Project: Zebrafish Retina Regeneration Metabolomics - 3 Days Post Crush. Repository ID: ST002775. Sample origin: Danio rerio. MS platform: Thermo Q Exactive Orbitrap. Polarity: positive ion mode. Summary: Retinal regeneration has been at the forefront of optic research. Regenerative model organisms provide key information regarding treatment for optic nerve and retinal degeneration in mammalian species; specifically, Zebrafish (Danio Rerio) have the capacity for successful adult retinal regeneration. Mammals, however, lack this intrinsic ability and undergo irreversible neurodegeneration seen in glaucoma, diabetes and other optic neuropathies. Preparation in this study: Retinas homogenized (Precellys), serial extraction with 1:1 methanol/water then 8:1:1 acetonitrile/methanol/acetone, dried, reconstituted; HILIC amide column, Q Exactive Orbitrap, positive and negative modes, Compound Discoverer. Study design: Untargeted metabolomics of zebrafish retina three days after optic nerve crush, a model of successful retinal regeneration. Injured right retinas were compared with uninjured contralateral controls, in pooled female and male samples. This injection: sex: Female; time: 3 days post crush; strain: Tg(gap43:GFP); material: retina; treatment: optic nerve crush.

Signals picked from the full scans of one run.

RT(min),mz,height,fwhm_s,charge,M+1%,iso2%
3.80,140.959,5.6e5,10,-,-,-
3.80,104.071,4.9e5,9,-,-,-
3.80,148.060,2.3e5,20,-,-,-
3.80,222.062,2.2e5,10,-,-,-
3.80,382.258,1.9e5,4,-,-,-
3.80,258.929,1.8e5,9,-,-,-
3.80,178.144,1.6e5,7,-,-,-
3.80,106.087,1.5e5,10,-,-,-
3.80,475.162,1.5e5,7,-,-,-
3.81,90.055,5.2e5,6,-,-,-
3.81,526.293,5.1e5,3,-,-,-
3.81,307.065,2.6e5,12,-,-,-
3.81,415.101,2.5e5,6,-,-,-
3.81,272.185,2.3e5,10,-,-,-
3.81,517.097,1.8e5,6,-,-,-
3.81,296.142,1.7e5,12,-,-,-
3.81,166.097,1.6e5,8,-,-,-
3.81,378.142,1.5e5,7,-,-,-
3.83,149.082,1.3e6,6,1,6,-
3.83,190.144,1.3e6,44,-,-,-
3.83,201.123,7.1e5,8,-,-,-
3.83,285.083,5.5e5,9,-,-,-
3.83,87.045,3.6e5,7,-,-,-
3.83,180.113,3.6e5,6,-,-,-
3.83,124.097,1.5e5,51,-,-,-
3.85,260.185,3.1e6,7,1,14,-
3.85,263.096,6.1e5,8,1,13,-
3.85,196.083,4.9e5,10,-,-,-
3.85,135.003,2.3e5,27,-,-,-
3.85,213.101,1.5e5,10,-,-,-
3.85,195.124,1.5e5,4,-,-,-
3.87,590.321,1.8e6,7,1,33,5
3.87,129.066,4.2e5,24,-,-,-
3.87,115.087,2.9e5,9,-,-,-
3.87,708.291,1.7e5,4,-,-,-
3.87,196.108,1.6e5,5,-,-,-
3.88,300.198,3.2e6,13,2,35,-
3.88,74.072,1.9e6,6,-,-,-
3.88,334.156,9.4e5,29,1,19,-
3.88,176.128,3.1e5,5,-,-,-
3.88,185.082,2.9e5,7,-,-,-
3.88,251.150,2.5e5,6,-,-,-
3.88,518.317,2.1e5,16,2,45,-
3.88,171.113,1.8e5,8,-,-,-
3.88,132.138,1.5e5,5,-,-,-
3.90,191.048,1.5e6,14,1,7,-
3.90,112.087,1.3e6,6,-,-,-
3.90,135.114,7.6e5,6,-,-,-
3.90,142.086,7.4e5,19,-,-,-
3.90,523.359,5.7e5,8,-,-,-
3.90,70.066,5.2e5,6,-,-,-
3.90,100.051,4.4e5,6,-,-,-
3.90,703.574,3.4e5,6,1,37,-
3.90,564.306,3.2e5,5,-,-,-
3.90,219.134,3.1e5,5,-,-,-
3.90,133.068,3.0e5,7,-,-,-
3.90,237.073,2.0e5,9,-,-,-
3.90,409.040,2.0e5,6,-,-,-
3.90,250.080,1.6e5,7,-,-,-
3.92,194.165,2.1e6,8,1,13,-
3.92,287.150,1.4e6,4,-,-,-
3.92,134.071,1.3e6,5,-,-,-
3.92,136.062,6.6e5,4,-,-,-
3.92,121.069,3.9e5,39,-,-,-
3.92,205.118,3.0e5,5,-,-,-
3.92,427.108,2.9e5,5,-,-,-
3.92,154.109,2.8e5,6,-,-,-
3.92,455.188,2.8e5,6,-,-,-
3.92,117.104,2.6e5,8,-,-,-
3.92,286.151,2.4e5,7,-,-,-
3.94,228.098,2.1e6,8,1,10,-
3.94,339.141,1.4e6,6,1,15,-
3.94,223.094,1.2e6,6,-,-,-
3.94,102.092,8.2e5,17,-,-,-
3.94,599.390,7.9e5,10,1,36,-
3.94,221.140,7.9e5,7,-,-,-
3.94,540.330,3.6e5,10,2,42,-
3.94,392.287,3.5e5,187,-,-,-
3.94,544.339,3.3e5,8,-,-,-
3.94,314.091,3.2e5,9,-,-,-
3.94,85.065,3.1e5,5,-,-,-
3.94,113.048,3.0e5,9,-,-,-
3.94,400.146,2.5e5,10,-,-,-
3.94,295.165,2.2e5,7,-,-,-
3.94,402.113,2.2e5,6,-,-,-
3.94,584.857,2.1e5,14,-,-,-
3.94,271.091,2.0e5,7,-,-,-
3.94,513.809,1.7e5,5,2,69,-
3.95,141.102,3.2e6,7,1,8,-
3.95,522.355,2.2e6,8,-,-,-
3.95,496.178,1.3e6,7,1,20,-
3.95,494.324,5.9e5,8,-,-,-
3.95,209.128,4.9e5,6,-,-,-
3.95,149.069,3.1e5,5,-,-,-
3.95,168.113,2.9e5,6,-,-,-
3.95,138.091,2.7e5,15,-,-,-
3.95,292.067,2.2e5,15,-,-,-
3.95,322.212,2.1e5,7,-,-,-
3.95,231.134,1.8e5,6,-,-,-
3.95,313.052,1.5e5,6,-,-,-
3.97,174.149,1.7e6,7,1,10,-
3.97,407.192,4.0e5,6,-,-,-
3.97,562.343,3.9e5,12,2,48,-
3.97,520.340,3.2e5,9,1,32,-
3.97,134.081,2.8e5,6,-,-,-
3.97,581.132,2.3e5,4,-,-,-
3.97,269.079,1.8e5,5,-,-,-
3.97,546.354,1.6e5,8,-,-,-
3.99,111.056,2.9e6,24,-,-,-
3.99,182.129,1.6e5,6,-,-,-
3.99,285.134,1.6e5,6,-,-,-
4.01,137.048,1.6e6,8,-,-,-
4.01,263.100,5.0e5,6,-,-,-
4.01,567.136,4.4e5,8,-,-,-
4.01,518.324,4.3e5,8,1,31,-
4.01,103.062,4.0e5,5,-,-,-
4.01,584.356,3.7e5,12,-,-,-
4.01,269.095,3.0e5,4,-,-,-
4.01,187.108,2.3e5,6,-,-,-
4.01,149.977,2.2e5,86,-,-,-
4.01,379.147,2.1e5,8,-,-,-
4.01,202.144,2.1e5,8,-,-,-
4.01,130.061,2.0e5,10,-,-,-
4.01,304.248,1.8e5,79,-,-,-
4.01,122.099,1.6e5,20,-,-,-
4.01,132.077,1.4e5,35,-,-,-
4.02,524.371,2.2e6,6,1,30,-
4.02,371.142,4.5e5,5,-,-,-
4.02,628.884,2.9e5,16,-,-,-
4.02,222.149,2.9e5,12,-,-,-
4.02,398.141,2.0e5,8,-,-,-
4.04,143.118,2.3e6,5,1,8,-
4.04,318.181,1.8e6,6,1,17,-
4.04,468.308,1.0e6,6,1,29,-
4.04,184.073,9.3e5,28,-,-,-
4.04,161.092,8.5e5,5,-,-,-
4.04,575.124,7.4e5,12,1,26,-
4.04,382.147,6.1e5,14,-,-,-
4.04,586.261,4.9e5,5,-,-,-
4.04,606.369,4.3e5,12,-,-,-
4.04,272.124,4.0e5,6,-,-,-
4.04,146.067,3.6e5,5,-,-,-
4.04,314.146,2.7e5,16,-,-,-
4.04,230.084,2.0e5,8,-,-,-
4.04,112.059,1.6e5,23,-,-,-
4.04,314.122,1.5e5,9,-,-,-
4.06,452.177,1.6e6,6,1,21,-
4.06,132.102,1.1e6,10,-,-,-
4.06,164.143,8.0e5,26,-,-,-
4.06,127.087,8.0e5,6,-,-,-
4.06,281.161,4.5e5,8,-,-,-
4.06,185.128,3.0e5,10,-,-,-
4.06,330.227,2.7e5,5,-,-,-
4.06,85.077,2.7e5,8,-,-,-
4.06,401.130,1.7e5,8,-,-,-
4.06,234.170,1.4e5,48,-,-,-
4.08,138.043,3.3e6,13,1,6,-
4.08,176.096,1.6e6,5,2,16,-
4.08,279.170,1.2e6,7,1,18,-
4.08,122.071,6.3e5,6,-,-,-
4.08,628.382,4.9e5,9,-,-,-
4.08,584.334,4.2e5,8,1,31,-
4.08,119.035,4.1e5,13,-,-,-
4.08,547.251,3.8e5,8,1,28,-
4.08,102.055,2.0e5,5,-,-,-
4.08,133.049,2.0e5,13,-,-,-
4.09,137.049,1.4e6,7,1,17,36
4.09,335.146,1.4e6,6,1,17,-
4.09,269.106,1.4e6,5,1,16,-
4.09,270.085,1.2e6,12,-,-,-
4.09,110.035,8.2e5,7,-,-,-
4.09,421.134,8.1e5,9,-,-,-
4.09,137.050,7.0e5,12,-,-,-
4.09,513.266,6.0e5,8,1,31,-
4.09,430.219,4.5e5,6,-,-,-
4.09,650.395,3.7e5,7,2,79,-
4.09,212.110,3.6e5,6,-,-,-
4.09,311.117,2.8e5,6,-,-,-
4.09,137.051,2.2e5,13,-,-,-
4.09,172.119,2.0e5,5,-,-,-
4.09,237.134,1.8e5,4,-,-,-
4.11,245.186,3.4e6,9,1,13,-
4.11,137.043,1.6e6,8,-,-,-
4.11,396.235,1.3e6,8,1,20,-
4.11,458.093,1.2e6,6,1,16,-
4.11,154.097,1.1e6,6,-,-,-
4.11,163.123,6.2e5,28,-,-,-
4.11,224.078,3.4e5,10,-,-,-
4.11,151.096,3.1e5,50,-,-,-
4.11,118.069,2.8e5,59,-,-,-
4.11,246.133,1.7e5,12,-,-,-
4.11,152.128,1.5e5,40,-,-,-
4.13,744.218,1.2e6,6,1,25,-
4.13,173.140,5.0e5,10,-,-,-
4.13,235.107,4.4e5,8,-,-,-
4.13,148.097,4.3e5,5,-,-,-
4.13,427.264,3.9e5,6,3,100,-
4.13,443.116,3.3e5,9,-,-,-
4.13,246.145,3.0e5,5,-,-,-
4.13,284.099,2.9e5,9,-,-,-
4.13,640.392,2.8e5,6,2,59,-
4.13,672.910,2.5e5,8,-,-,-
4.13,305.112,2.0e5,7,-,-,-
4.13,85.029,1.9e5,6,-,-,-
4.13,142.097,1.9e5,13,-,-,-
4.13,139.112,1.7e5,16,-,-,-
4.13,320.700,1.7e5,7,-,-,-
4.15,241.203,2.5e6,4,2,39,-
4.15,88.076,1.1e6,8,-,-,-
4.15,149.117,5.1e5,52,-,-,-
4.15,130.086,3.7e5,7,-,-,-
4.15,191.009,3.0e5,12,-,-,-
4.15,397.261,2.7e5,4,-,-,-
4.15,210.124,2.3e5,5,-,-,-
4.15,191.147,1.5e5,41,-,-,-
4.16,196.094,2.2e6,10,1,6,-
4.16,135.030,1.7e6,10,-,-,-
4.16,270.192,1.3e6,6,-,-,-
4.16,173.081,5.2e5,132,-,-,-
4.16,265.115,5.1e5,8,-,-,-
4.16,343.199,5.1e5,9,2,38,-
4.16,182.104,4.3e5,5,-,-,-
4.16,685.390,2.7e5,10,-,-,-
4.16,151.049,2.3e5,10,-,-,-
4.16,265.154,2.1e5,8,-,-,-
4.16,151.123,1.7e5,14,-,-,-
4.16,145.133,1.5e5,8,-,-,-
4.18,210.110,3.1e6,8,1,8,-
4.18,304.103,2.2e6,8,1,12,-
4.18,341.062,1.2e6,8,1,7,13
4.18,756.254,1.1e6,6,1,29,-
4.18,110.035,8.9e5,5,-,-,-
4.18,326.085,8.7e5,6,-,-,-
4.18,454.155,7.6e5,7,-,-,-
4.18,175.036,6.4e5,8,-,-,-
4.18,191.103,4.9e5,7,-,-,-
4.18,468.959,4.1e5,8,3,52,-
4.18,331.199,3.5e5,4,-,-,-
4.18,127.063,2.8e5,6,-,-,-
4.18,204.134,2.6e5,40,-,-,-
4.18,672.408,2.6e5,12,-,-,-
4.18,716.434,2.4e5,7,-,-,-
4.18,365.028,2.1e5,7,-,-,-
4.18,187.096,1.9e5,6,-,-,-
4.18,476.136,1.9e5,10,-,-,-
4.18,272.160,1.9e5,7,-,-,-
4.18,108.043,1.7e5,9,-,-,-
4.18,115.123,1.6e5,25,-,-,-
4.18,600.329,1.6e5,14,-,-,-
4.20,176.071,9.9e5,6,-,-,-
4.20,315.204,6.6e5,4,-,-,-
4.20,196.108,6.5e5,5,-,-,-
4.20,374.157,5.4e5,5,-,-,-
4.20,69.687,5.0e5,9,-,-,-
4.20,347.157,4.6e5,4,-,-,-
4.20,694.421,2.9e5,10,2,75,-
4.20,151.087,2.4e5,6,-,-,-
4.20,172.108,2.2e5,4,-,-,-
4.20,118.086,2.1e5,8,-,-,-
4.20,188.128,1.9e5,10,-,-,-
4.20,247.167,1.8e5,10,-,-,-
4.20,305.135,1.4e5,4,-,-,-
4.22,498.310,3.9e5,8,3,87,-
4.22,483.634,3.2e5,9,3,76,-
4.22,297.127,2.8e5,10,-,-,-
4.22,322.211,2.1e5,7,-,-,-
4.22,316.198,2.0e5,5,-,-,-
4.22,217.118,1.6e5,3,-,-,-
4.22,277.201,1.5e5,35,-,-,-
4.22,247.227,1.4e5,46,-,-,-
4.23,216.105,2.0e6,5,-,-,-
4.23,169.088,3.6e5,4,-,-,-
4.23,113.071,3.5e5,5,-,-,-
4.23,331.002,1.4e5,49,-,-,-
4.23,278.269,1.4e5,65,-,-,-
4.25,179.114,1.4e5,5,-,-,-
4.27,304.212,1.2e6,5,1,17,-
4.27,94.066,1.2e6,7,-,-,-
4.27,74.061,8.0e5,4,-,-,-
4.27,138.066,5.2e5,6,-,-,-
4.27,171.113,4.5e5,8,-,-,-
4.27,512.985,3.5e5,10,3,87,-
4.27,197.114,2.7e5,18,-,-,-
4.27,237.134,2.3e5,6,-,-,-
4.27,329.133,2.0e5,7,-,-,-
4.27,141.102,1.5e5,4,-,-,-
4.29,333.116,1.1e6,9,1,13,-
4.29,559.150,1.0e6,7,1,23,-
4.29,146.980,3.5e5,9,-,-,-
4.29,195.124,2.8e5,5,-,-,-
4.29,419.774,2.6e5,5,-,-,-
4.29,281.106,2.3e5,5,-,-,-
4.29,172.144,2.2e5,6,-,-,-
4.29,358.172,1.8e5,4,-,-,-
4.29,570.282,1.8e5,8,-,-,-
4.29,575.124,1.5e5,4,-,-,-
4.30,193.097,9.8e5,6,1,9,-
4.30,116.082,6.4e5,6,-,-,-
4.30,355.098,4.0e5,6,-,-,-
4.30,72.081,3.2e5,8,-,-,-
4.30,232.129,2.5e5,6,-,-,-
4.30,527.660,2.4e5,13,3,84,-
4.30,146.060,2.1e5,6,-,-,-
4.30,282.192,2.0e5,4,-,-,-
4.30,120.095,2.0e5,5,-,-,-
4.30,450.148,1.8e5,6,-,-,-
4.30,513.809,1.7e5,7,-,-,-
4.30,284.295,1.6e5,69,-,-,-
4.30,629.400,1.5e5,7,-,-,-
4.30,315.705,1.4e5,14,-,-,-
4.32,147.076,2.9e6,5,1,6,-
4.32,161.092,2.6e6,5,1,7,-
4.32,144.066,1.2e6,5,-,-,-
4.32,74.061,1.1e6,5,-,-,-
4.32,196.020,4.6e5,4,-,-,-
4.32,140.093,4.5e5,5,-,-,-
4.32,353.083,3.9e5,5,-,-,-
4.32,271.177,3.3e5,7,-,-,-
4.32,241.141,2.4e5,7,-,-,-
4.32,542.670,2.1e5,5,-,-,-
4.32,148.087,2.0e5,5,-,-,-
4.32,159.028,1.6e5,6,-,-,-
4.32,472.130,1.5e5,4,-,-,-
4.32,304.176,1.5e5,9,-,-,-
4.32,123.067,1.5e5,5,-,-,-
4.34,124.076,8.1e5,5,-,-,-
4.34,204.049,6.1e5,4,-,-,-
4.34,300.180,5.6e5,7,-,-,-
4.34,262.008,4.9e5,4,-,-,-
4.34,198.106,4.8e5,4,-,-,-
4.34,224.015,4.4e5,4,-,-,-
4.34,368.173,4.2e5,6,-,-,-
4.34,314.146,3.4e5,7,-,-,-
4.34,311.117,3.4e5,5,-,-,-
4.34,102.055,3.2e5,5,-,-,-
4.34,130.050,2.8e5,5,-,-,-
4.34,169.058,2.2e5,4,-,-,-
4.34,383.093,2.0e5,4,-,-,-
4.34,381.077,1.9e5,4,-,-,-
4.34,186.122,1.8e5,5,-,-,-
4.36,202.033,3.2e6,5,1,5,-
4.36,235.119,3.0e6,4,-,-,-
4.36,302.196,1.8e6,10,-,-,-
4.36,156.052,1.2e6,5,-,-,-
4.36,263.142,9.5e5,6,-,-,-
4.36,260.075,9.1e5,6,-,-,-
4.36,294.861,7.3e5,6,3,66,-
4.36,218.007,5.6e5,4,-,-,-
4.36,220.044,4.4e5,4,-,-,-
4.36,183.064,3.1e5,9,-,-,-
4.36,191.048,2.5e5,4,-,-,-
4.36,361.111,2.4e5,4,-,-,-
4.36,307.122,2.4e5,5,-,-,-
4.36,162.076,2.3e5,7,-,-,-
4.36,156.077,2.1e5,5,-,-,-
4.37,441.787,1.6e6,6,2,58,-
4.37,293.191,1.2e6,5,2,34,-
4.37,258.108,7.7e5,6,-,-,-
4.37,329.149,7.3e5,5,-,-,-
4.37,214.039,6.2e5,4,-,-,-
4.37,211.996,4.5e5,4,-,-,-
4.37,140.082,4.4e5,4,-,-,-
4.37,96.922,4.0e5,5,-,-,-
4.37,82.945,3.2e5,10,-,-,-
4.37,138.122,3.1e5,3,-,-,-
4.37,137.060,2.8e5,5,-,-,-
4.37,196.064,2.4e5,3,-,-,-
4.39,217.097,1.0e6,5,-,-,-
4.39,80.948,7.3e5,7,-,-,-
4.39,196.083,6.0e5,3,-,-,-
4.39,168.113,5.0e5,3,-,-,-
4.39,304.165,4.5e5,4,-,-,-
4.41,250.190,3.1e5,6,-,-,-
4.41,87.720,3.0e5,10,-,-,-
4.41,91.866,1.9e5,4,-,-,-
4.42,116.107,2.6e6,8,-,-,-
4.42,207.207,9.0e5,5,-,-,-
4.42,87.719,3.8e5,7,-,-,-
4.42,789.499,2.9e5,8,-,-,-
4.42,87.717,2.2e5,7,-,-,-
4.44,789.484,2.7e5,6,-,-,-
4.46,87.721,2.8e5,7,-,-,-
4.46,87.722,1.9e5,13,-,-,-
4.48,104.111,3.3e6,8,-,-,-
4.48,103.514,4.5e5,9,-,-,-
4.48,104.705,4.1e5,9,-,-,-
4.48,96.922,1.8e5,10,-,-,-
4.49,239.090,1.5e6,7,1,18,-
4.49,334.113,1.5e6,6,1,24,-
4.49,265.154,9.3e5,7,-,-,-
4.49,221.170,6.7e5,5,-,-,-
4.49,129.066,4.2e5,3,-,-,-
4.49,312.191,3.0e5,5,-,-,-
4.49,348.129,2.3e5,5,-,-,-
4.49,87.721,2.1e5,10,-,-,-
4.51,316.102,1.4e6,8,-,-,-
4.51,146.060,1.0e6,3,-,-,-
4.51,417.234,3.6e5,15,-,-,-
4.51,338.050,3.5e5,8,-,-,-
4.51,366.139,3.0e5,14,-,-,-
